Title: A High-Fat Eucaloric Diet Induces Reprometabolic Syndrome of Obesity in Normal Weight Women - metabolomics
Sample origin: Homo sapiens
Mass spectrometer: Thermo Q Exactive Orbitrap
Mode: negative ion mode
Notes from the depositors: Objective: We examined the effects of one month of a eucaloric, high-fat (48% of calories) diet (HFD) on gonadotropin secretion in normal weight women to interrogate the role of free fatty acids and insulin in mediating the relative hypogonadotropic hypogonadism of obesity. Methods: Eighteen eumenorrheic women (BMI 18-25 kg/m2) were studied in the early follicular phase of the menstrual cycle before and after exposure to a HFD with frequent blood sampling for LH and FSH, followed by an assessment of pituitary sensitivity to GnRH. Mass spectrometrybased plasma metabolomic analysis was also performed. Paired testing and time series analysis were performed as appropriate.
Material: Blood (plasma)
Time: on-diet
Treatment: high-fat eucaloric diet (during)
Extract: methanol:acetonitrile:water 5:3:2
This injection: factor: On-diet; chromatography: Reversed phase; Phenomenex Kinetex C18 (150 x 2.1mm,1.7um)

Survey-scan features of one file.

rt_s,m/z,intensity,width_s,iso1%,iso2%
216,82.016,7.7e4,6,-,-
216,94.979,7.3e4,12,-,-
216,688.582,7.2e4,4,-,-
217,89.013,4.3e5,39,-,-
217,241.084,2.3e5,34,-,-
217,164.057,1.8e5,35,-,-
217,227.068,1.8e5,18,-,-
217,162.030,1.7e5,15,-,-
217,213.053,1.4e5,12,-,-
217,126.030,1.3e5,17,-,-
217,332.138,1.3e5,10,-,-
217,204.052,1.1e5,12,-,-
217,147.055,7.9e4,21,-,-
217,100.022,7.8e4,6,-,-
217,816.577,6.2e4,4,-,-
217,271.095,6.2e4,4,-,-
217,200.077,5.9e4,4,-,-
218,116.940,5.4e4,2,-,-
218,113.071,5.1e4,3,-,-
219,152.045,2.3e5,51,-,-
219,185.046,1.7e5,25,-,-
219,127.014,9.7e4,24,-,-
219,99.990,9.3e4,3,-,-
219,79.016,7.6e4,8,-,-
219,236.094,9.1e4,11,-,-
219,150.030,3.9e5,59,-,-
219,265.096,1.3e5,14,-,-
219,216.052,8.9e4,17,-,-
219,201.052,8.6e4,5,-,-
219,166.025,6.1e4,5,-,-
219,65.997,4.1e5,30,-,-
219,138.030,3.4e5,33,-,-
219,123.019,3.3e5,33,-,-
219,163.025,3.2e5,5,-,-
219,96.008,2.9e5,16,-,-
219,173.057,2.8e5,15,-,-
219,98.035,2.6e5,47,-,-
219,121.027,2.5e5,6,-,-
219,133.014,2.5e5,11,-,-
219,85.003,2.4e5,18,-,-
219,136.014,2.2e5,20,-,-
219,177.041,1.8e5,30,-,-
219,121.014,1.6e5,8,-,-
219,93.019,1.3e5,12,-,-
219,160.025,1.1e5,6,-,-
219,262.085,1.0e5,34,-,-
219,171.042,1.0e5,8,-,-
219,161.010,9.5e4,13,-,-
219,185.070,8.9e4,38,-,-
219,111.038,8.2e4,3,-,-
219,71.012,7.8e4,4,-,-
219,112.014,7.5e4,13,-,-
219,153.030,7.2e4,5,-,-
219,716.524,6.6e4,6,-,-
219,150.049,6.5e4,3,-,-
219,180.041,6.5e4,10,-,-
220,123.030,3.7e5,13,-,-
220,238.085,3.6e5,18,-,-
220,279.111,3.0e5,34,-,-
220,228.100,2.9e5,36,-,-
220,200.057,2.8e5,34,-,-
220,305.127,2.1e5,34,-,-
220,167.020,2.0e5,2,-,-
220,209.058,1.7e5,23,-,-
220,212.069,1.6e5,11,-,-
220,144.043,1.6e5,21,-,-
220,120.043,1.5e5,30,-,-
220,114.008,1.4e5,14,-,-
220,121.003,1.4e5,8,-,-
220,268.096,1.4e5,14,-,-
220,132.030,1.4e5,13,-,-
220,218.068,1.1e5,31,-,-
220,309.122,1.1e5,15,-,-
220,344.138,9.6e4,8,-,-
220,149.009,9.3e4,10,-,-
220,215.094,8.8e4,9,-,-
220,238.093,8.8e4,8,-,-
220,160.087,8.8e4,16,-,-
220,212.077,7.6e4,28,-,-
220,176.065,7.6e4,5,-,-
220,346.154,7.5e4,6,-,-
220,105.019,6.8e4,6,-,-
220,220.084,6.8e4,5,-,-
220,197.066,6.7e4,5,-,-
220,128.009,6.4e4,13,-,-
220,207.088,5.8e4,7,-,-
220,147.038,5.6e4,1,-,-
220,140.009,8.4e4,6,-,-
220,190.109,6.4e4,8,-,-
221,187.037,8.5e4,13,-,-
221,187.062,4.1e5,51,-,-
221,182.046,3.7e5,27,-,-
221,158.035,1.9e5,34,-,-
221,175.025,1.9e5,7,-,-
221,182.950,1.8e5,12,-,-
221,253.096,1.7e5,4,-,-
221,212.057,1.5e5,21,-,-
221,171.030,1.5e5,12,-,-
221,108.046,1.4e5,10,-,-
221,253.084,1.2e5,35,-,-
221,205.966,1.2e5,13,-,-
221,135.038,1.2e5,36,-,-
221,256.095,1.1e5,47,-,-
221,317.127,1.1e5,15,-,-
221,185.066,1.1e5,39,-,-
221,206.068,9.8e4,37,-,-
221,320.138,9.3e4,7,-,-
221,225.053,9.2e4,3,-,-
221,148.025,8.8e4,6,-,-
221,280.095,8.6e4,12,-,-
221,211.082,8.2e4,5,-,-
221,129.031,7.9e4,2,-,-
221,183.030,7.8e4,3,-,-
221,184.026,7.4e4,3,-,-
221,116.940,6.6e4,5,-,-
221,125.928,5.9e4,3,-,-
221,124.058,5.6e4,2,-,-
222,262.988,9.4e4,10,-,-
222,142.015,9.5e4,10,-,-
222,83.026,8.0e4,4,-,-
222,238.110,6.6e4,4,-,-
223,226.092,1.5e5,35,-,-
223,159.999,1.1e5,25,-,-
223,318.122,1.0e5,16,-,-
223,159.942,1.0e5,9,-,-
223,137.071,7.8e4,17,-,-
223,688.582,6.5e4,7,-,-
223,133.040,3.2e5,47,-,-
223,221.058,9.5e4,22,-,-
223,66.016,7.1e4,7,-,-
224,164.046,3.7e5,52,-,-
224,156.944,2.5e5,11,-,-
224,119.043,2.0e5,40,-,-
224,123.038,1.4e5,39,-,-
224,185.074,1.0e5,5,-,-
224,277.004,9.3e4,8,-,-
224,245.116,7.8e4,3,-,-
224,96.044,6.6e4,5,-,-
224,67.029,3.1e5,42,-,-
224,132.922,2.0e5,12,-,-
224,140.939,1.1e5,15,-,-
224,94.028,1.1e5,13,-,-
224,192.082,8.7e4,3,-,-
224,174.933,8.2e4,9,-,-
224,162.086,6.7e4,4,-,-
224,220.084,5.6e4,3,-,-
224,598.371,5.5e4,4,-,-
224,84.019,1.7e5,3,-,-
224,201.957,1.5e5,13,-,-
224,467.287,7.9e4,5,-,-
224,100.924,7.9e4,9,-,-
224,151.070,7.5e4,6,-,-
224,161.913,5.9e4,5,-,-
225,346.993,4.0e5,3,-,-
225,885.551,2.2e5,4,61,-
225,178.066,1.4e5,5,-,-
225,84.021,1.3e5,45,-,-
225,93.044,1.3e5,47,-,-
225,206.076,9.5e4,12,-,-
225,126.066,6.8e4,2,-,-
225,253.217,6.7e4,7,-,-
225,271.095,6.6e4,2,-,-
225,227.201,6.3e4,11,-,-
225,194.049,1.5e5,2,-,-
225,794.572,1.5e5,4,57,-
225,595.495,1.4e5,4,40,-
225,765.551,5.7e4,8,-,-
225,750.546,2.5e5,3,59,30
225,744.556,2.4e5,4,38,-
225,922.492,2.0e5,3,50,-
225,700.530,1.8e5,4,55,-
225,134.893,1.5e5,3,-,-
226,96.066,6.4e4,2,-,-
226,218.852,5.2e4,2,-,-
226,94.508,5.3e4,3,-,-
226,768.556,4.1e4,1,-,-
226,816.577,3.8e5,6,58,-
226,742.540,3.6e5,4,51,-
226,818.592,2.8e5,3,36,-
226,890.593,2.8e5,5,71,27
226,840.576,1.9e5,5,53,-
226,716.525,1.7e5,4,49,-
226,820.608,1.3e5,3,48,-
226,844.608,9.2e4,2,-,-
226,748.529,6.8e4,3,-,-
226,722.514,4.5e4,3,-,-
227,160.935,4.1e5,5,12,-
227,256.846,3.6e5,4,-,-
227,520.394,2.8e5,4,17,-
227,257.847,8.1e4,3,-,-
227,153.031,4.1e4,2,-,-
227,351.203,1.7e5,2,-,-
227,806.592,1.6e5,3,40,-
227,830.593,9.7e4,4,55,-
227,857.676,8.0e4,4,48,-
227,201.906,7.5e4,4,-,-
227,164.034,7.0e4,2,-,-
227,174.886,6.4e4,4,-,-
227,207.105,6.3e4,4,-,-
227,242.176,4.4e4,6,-,-
